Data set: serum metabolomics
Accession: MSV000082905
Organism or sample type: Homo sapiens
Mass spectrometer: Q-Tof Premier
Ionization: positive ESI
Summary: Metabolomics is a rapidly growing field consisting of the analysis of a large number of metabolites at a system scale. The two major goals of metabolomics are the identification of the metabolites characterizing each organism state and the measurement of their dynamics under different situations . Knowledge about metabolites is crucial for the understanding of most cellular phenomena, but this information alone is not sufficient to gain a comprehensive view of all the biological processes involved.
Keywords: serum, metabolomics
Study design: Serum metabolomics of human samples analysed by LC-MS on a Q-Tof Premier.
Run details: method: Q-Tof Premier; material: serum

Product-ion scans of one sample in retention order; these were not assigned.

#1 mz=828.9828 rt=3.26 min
mass/charge: 89.061,133.085,175.097,177.113,221.138,305.158,349.181,393.208,393.223,437.239,481.263,525.286,551.297,569.314,613.337,657.362,701.391,741.399,745.427,820.467,820.972,828.979
Rel. Int.: 5,9,2,6,2,4,3,6,3,10,10,11,2,15,19,9,7,3,3,35,17,100

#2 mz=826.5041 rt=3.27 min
mass/charge: 89.060,133.086,177.111,221.138,265.164,283.178,327.202,371.227,415.253,459.278,463.254,503.302,523.757,547.333,564.358,591.363,608.379,809.476,809.980,817.989,818.493,826.503
Rel. Int.: 14,26,17,4,4,5,7,7,6,6,4,6,4,6,3,3,4,13,8,67,36,100

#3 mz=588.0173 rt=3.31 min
mass/charge: 87.043,89.059,133.086,177.114,221.139,261.134,305.158,349.183,393.217,437.237,438.242,481.266,482.254,525.286,526.290,547.284,569.315,576.666,576.996,582.337,582.671,588.013
Rel. Int.: 12,45,58,25,14,12,16,24,31,62,11,66,10,100,14,11,90,15,18,32,12,13

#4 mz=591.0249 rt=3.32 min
mass/charge: 87.046,89.061,103.040,133.087,175.093,177.113,221.137,265.162,283.177,287.145,327.204,371.221,415.260,459.275,476.322,503.305,507.280,547.348,579.677,580.009,585.349,585.689
Rel. Int.: 21,78,16,100,15,50,21,14,17,10,14,15,15,19,13,15,11,16,16,12,25,11

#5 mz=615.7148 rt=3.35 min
mass/charge: 87.046,89.061,131.072,133.087,177.112,221.140,239.149,265.168,283.174,327.206,371.231,415.257,459.284,503.309,525.292,547.337,564.366,591.358,604.365,604.701,610.040,610.374
Rel. Int.: 14,84,9,100,55,16,12,9,17,22,22,20,19,24,9,22,9,14,32,22,28,17

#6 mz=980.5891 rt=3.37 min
mass/charge: 89.060,133.087,177.112,265.164,327.201,371.226,415.244,432.269,463.264,507.279,551.300,595.331,950.078,950.565,963.551,963.589,972.081,972.543,972.578,977.503,978.047,980.594
Rel. Int.: 2,8,6,3,2,3,2,2,2,3,2,3,2,3,4,4,28,2,6,4,2,100

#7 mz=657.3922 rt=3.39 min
mass/charge: 87.046,89.060,131.070,133.086,177.113,221.138,239.148,243.118,283.178,327.204,371.225,415.252,432.287,459.286,476.295,503.301,507.266,525.299,591.341,592.362,611.328,657.396
Rel. Int.: 19,79,15,100,56,13,18,11,24,16,38,21,14,30,15,30,12,22,17,12,12,35

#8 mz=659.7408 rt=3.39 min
mass/charge: 89.061,133.087,177.112,221.137,283.178,327.205,371.228,415.250,437.243,459.278,481.265,503.310,525.282,547.335,551.304,569.313,608.385,648.391,648.722,654.066,654.399,659.737
Rel. Int.: 70,100,42,14,14,16,32,13,17,17,12,18,16,22,12,15,21,43,15,44,33,25

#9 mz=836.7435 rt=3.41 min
mass/charge: 133.086,169.098,258.146,356.156,426.232,484.240,571.251,652.328,750.388,783.390,784.057,806.928,807.087,816.088,816.393,825.073,830.730,830.761,831.075,831.111,831.411,836.747
Rel. Int.: 3,2,4,3,3,2,2,2,5,2,2,3,2,2,2,3,4,2,3,2,5,100

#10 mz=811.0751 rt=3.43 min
mass/charge: 253.130,349.188,365.222,406.146,406.212,434.277,446.726,462.273,503.199,519.291,523.760,544.267,616.350,640.320,641.312,676.026,676.362,676.694,782.907,783.405,795.387,811.073
Rel. Int.: 10,11,10,10,10,13,26,31,11,16,41,9,20,14,19,100,43,27,66,24,35,42

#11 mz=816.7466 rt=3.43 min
mass/charge: 253.127,365.221,406.210,434.272,446.723,462.266,503.197,523.760,524.265,616.346,640.323,641.315,676.026,676.365,681.695,782.903,783.402,794.405,795.385,811.072,811.403,811.742
Rel. Int.: 15,12,12,11,31,36,15,55,16,20,14,22,100,54,13,46,37,15,37,55,31,17

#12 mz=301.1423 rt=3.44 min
mass/charge: 79.059,120.043,127.006,128.063,131.083,147.981,165.059,177.022,195.075
Rel. Int.: 6,23,8,32,8,100,28,71,30
